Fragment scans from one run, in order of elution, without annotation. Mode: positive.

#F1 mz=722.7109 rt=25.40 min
# peak_mz Abundance
664.6196 999
646.7037 771
705.6493 771
704.9006 589
397.2498 238
598.5638 139
663.6707 120
577.6397 116
703.8811 106
661.4684 98
665.4202 92
398.2833 89
686.7638 84
596.4405 71

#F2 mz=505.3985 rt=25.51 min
# peak_mz Abundance
496.8169 999
497.4549 420
487.4789 167
488.3359 95
447.1842 94
370.9322 67
445.2331 52

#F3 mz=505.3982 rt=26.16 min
# peak_mz Abundance
496.8734 999
497.5354 278
487.3169 114
447.3004 94
445.3281 60
488.5370 55

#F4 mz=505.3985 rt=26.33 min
# peak_mz Abundance
496.8636 999
497.4913 220
487.5195 66
488.5336 62
447.2645 52

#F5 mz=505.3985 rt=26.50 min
# peak_mz Abundance
496.7803 999
497.4223 290
487.4479 64
447.2861 58

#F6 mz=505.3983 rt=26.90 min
# peak_mz Abundance
496.8100 999
497.4877 374
488.5468 117
487.5463 107
486.8781 65
445.7615 64
273.7230 55

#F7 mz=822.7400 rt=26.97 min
# peak_mz Abundance
523.5349 999
549.5455 910
522.5569 883
548.5749 738
577.5627 699
551.5366 515
576.5931 510
550.5510 501
524.5250 472
525.5145 427
805.8116 400
521.5245 311
579.5688 221
547.5533 214

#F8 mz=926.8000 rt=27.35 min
# peak_mz Abundance
908.8040 999
604.5355 794
909.7287 706
626.5401 456
603.5856 389
652.5358 266
605.4956 265
578.5203 241
625.5518 185
627.5179 185
577.5276 137
602.6115 120
653.5080 100
651.5450 92

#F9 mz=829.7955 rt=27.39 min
# peak_mz Abundance
570.5468 999
523.4725 430
225.2206 118
670.1069 71
243.8677 63
118.9193 63
509.3240 62
709.0848 56
277.7456 56
104.8484 55
540.9669 51
540.9437 51
177.9210 51
99.0624 50

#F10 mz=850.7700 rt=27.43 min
# peak_mz Abundance
550.5769 999
551.5508 952
577.5800 717
576.6132 549
579.5823 405
578.5598 350
549.5927 332
833.8469 309
605.6284 275
604.6345 208
575.6272 148
603.6044 52

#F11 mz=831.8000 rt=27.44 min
# peak_mz Abundance
572.6024 999
571.6486 856
524.5765 263
570.6954 253
525.5671 229
575.5629 183
523.5773 92
603.5806 88
549.6443 82
814.9292 77
813.8326 59

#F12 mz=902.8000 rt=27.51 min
# peak_mz Abundance
602.6528 999
603.5816 526
884.8816 465
604.5411 408
601.7300 408
885.8068 373
605.5208 160
866.8317 51
867.8373 46

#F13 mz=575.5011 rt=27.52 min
# peak_mz Abundance
319.2509 999
263.2000 725
575.5068 688
313.2565 524
239.2156 385
245.2180 309
501.4839 264
265.2373 224
237.2252 184
163.1294 168
135.0847 155
339.2666 154
149.1207 152
175.1134 110

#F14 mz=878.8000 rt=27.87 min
# peak_mz Abundance
578.6517 999
604.5984 539
579.5255 440
577.7267 389
605.5209 318
603.6801 190
861.8257 106
860.8890 85

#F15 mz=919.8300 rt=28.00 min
# peak_mz Abundance
619.7159 999
623.5731 590
577.5481 573
620.5590 571
637.6706 568
618.6763 557
603.2629 552
902.9705 542
605.6780 525
902.0719 521
662.6947 478
649.6105 473
615.6745 458
613.6097 441

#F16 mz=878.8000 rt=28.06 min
# peak_mz Abundance
579.5788 999
578.5944 990
605.5882 595
604.5963 584
577.5975 454
861.8232 203
603.5837 171
580.6032 139
581.5888 133
576.5992 98
575.5915 43

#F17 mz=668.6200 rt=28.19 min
# peak_mz Abundance
370.3932 999
371.4041 790
369.3807 440
651.7964 96

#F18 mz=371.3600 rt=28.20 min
# peak_mz Abundance
244.1889 999
260.1937 748
258.1939 564
288.2340 564
274.2331 510
243.1792 479
216.1467 424
204.1432 351
161.1195 346
259.1946 332
230.1553 324
147.0886 315
234.1777 309
215.1378 300

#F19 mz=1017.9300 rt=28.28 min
# peak_mz Abundance
369.2926 999
649.6044 492
647.5938 234
493.4587 75
565.5021 48

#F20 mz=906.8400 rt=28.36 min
# peak_mz Abundance
606.6265 999
607.5771 919
605.6706 772
604.6646 563
577.5682 247
633.6461 212
889.8888 191
603.6139 186
632.6509 88
578.5664 87
579.5811 68
888.9592 61

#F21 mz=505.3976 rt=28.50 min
# peak_mz Abundance
496.8560 999
497.4894 415
487.4286 129
488.3396 71

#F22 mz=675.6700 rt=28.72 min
# peak_mz Abundance
306.1853 999
305.2101 700
307.1825 399
370.3609 52

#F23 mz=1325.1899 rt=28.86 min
# peak_mz Abundance
673.7941 999
1254.8805 641
1270.3040 494
1306.6733 460
1051.1022 432
990.9734 355
1265.5842 339
1276.8224 298
428.4330 270
1295.3605 257
1267.1735 243
1313.0801 235
297.2793 202
1210.4459 200

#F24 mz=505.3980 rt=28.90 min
# peak_mz Abundance
497.0261 999
497.9194 58

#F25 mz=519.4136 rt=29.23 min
# peak_mz Abundance
461.1579 999
477.1367 692
501.2021 653
459.1847 424
451.1019 373
478.2234 254
437.1373 244
434.1375 239
502.0930 173
503.3631 173
195.1315 154
513.4957 145
392.9464 123
369.1920 121

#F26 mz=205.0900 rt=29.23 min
# peak_mz Abundance
205.0934 999
159.9978 653
145.9820 618
162.1276 416
187.0104 282
177.0995 213
147.9800 154
112.8857 145
163.1026 145
201.8416 137

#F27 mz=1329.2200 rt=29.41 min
# peak_mz Abundance
676.6143 999
675.5952 686
1241.4197 147
1271.7531 143
845.6656 108
1029.6064 102
1214.9572 99
1243.9657 99
775.6933 89
1210.8904 58
899.1475 58
994.9415 54
980.7971 48
1197.8311 48

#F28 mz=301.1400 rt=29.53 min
# peak_mz Abundance
245.0911 999
283.2582 352
240.2978 329
219.1635 286
284.2264 238
243.2195 174
265.1635 156
227.1933 128
255.1336 109
241.1472 94
241.9976 86
257.2404 81
189.1219 79
243.9163 74

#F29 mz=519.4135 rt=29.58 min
# peak_mz Abundance
477.1119 999
461.1663 782
501.5455 603
459.1035 590
437.1894 564
451.2219 527
502.3284 323
478.1952 271
462.0869 252
280.1497 228
456.3997 219
281.2775 210
420.4274 205
358.1884 198

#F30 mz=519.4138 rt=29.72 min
# peak_mz Abundance
501.4180 999
461.1227 661
477.1951 477
451.3311 361
437.1255 316
459.4837 245
434.1613 192
502.4641 151
510.8176 130
274.1872 99
353.3553 98
369.1472 81
462.2930 73
199.1675 68

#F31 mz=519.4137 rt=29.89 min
# peak_mz Abundance
461.2130 999
501.5573 951
451.0190 724
477.1928 713
459.1911 471
437.1767 392
460.3710 320
434.0277 288
451.7466 275
243.1281 221
401.3342 192
411.8361 187
368.9549 184
355.7881 179

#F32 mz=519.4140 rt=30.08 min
# peak_mz Abundance
477.1117 999
501.4539 656
461.1716 427
451.1648 418
434.2287 234
392.9496 233
437.1365 224
500.6844 205
281.2791 202
357.2171 182
402.9988 180
407.3113 170
513.4319 157
383.2195 157

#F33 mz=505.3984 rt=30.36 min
# peak_mz Abundance
496.8935 999
497.5013 278
447.1132 173
488.3738 121
463.1057 102
437.1430 88
422.9782 69
385.2909 58
329.3638 53
435.4388 51
487.4535 49
492.1304 45

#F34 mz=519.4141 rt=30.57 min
# peak_mz Abundance
501.4807 999
451.1916 883
477.1012 639
461.0770 437
502.3623 436
483.3881 319
393.0756 281
437.2471 260
434.2242 229
462.2330 191
511.1129 186
355.1488 158
459.5392 157
369.1153 154

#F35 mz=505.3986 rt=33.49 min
# peak_mz Abundance
496.7947 999
497.4137 263
447.1285 144
436.9864 72
420.1122 50
488.4337 46

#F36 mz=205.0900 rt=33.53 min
# peak_mz Abundance
159.9978 999
145.9821 528
187.0111 504
146.9112 353
177.1000 189
162.1253 182
166.0623 174
130.8509 160
174.8266 159
102.8563 143
118.0690 142
129.0123 129
186.1943 127
94.9624 126

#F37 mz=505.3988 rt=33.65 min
# peak_mz Abundance
496.7969 999
497.4275 306
447.1255 118
445.3237 94
437.1865 81
463.1627 80
488.5703 50
423.0951 47
419.7739 42
341.9285 41

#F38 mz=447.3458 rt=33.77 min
# peak_mz Abundance
141.0417 999
290.0716 998
289.0702 674
142.0688 505
85.0823 371
308.1528 332
99.0699 284
307.1503 259
86.0945 125
149.0113 110
100.0593 104
150.0540 46

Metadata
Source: Homo sapiens
Acquired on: LTQ Velos ETD
Study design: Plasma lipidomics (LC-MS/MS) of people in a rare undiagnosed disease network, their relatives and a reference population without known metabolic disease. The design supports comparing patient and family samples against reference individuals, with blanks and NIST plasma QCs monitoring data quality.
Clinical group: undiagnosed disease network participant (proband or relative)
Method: LC-MS/MS lipidomics positive mode
Material: blood plasma
Dataset: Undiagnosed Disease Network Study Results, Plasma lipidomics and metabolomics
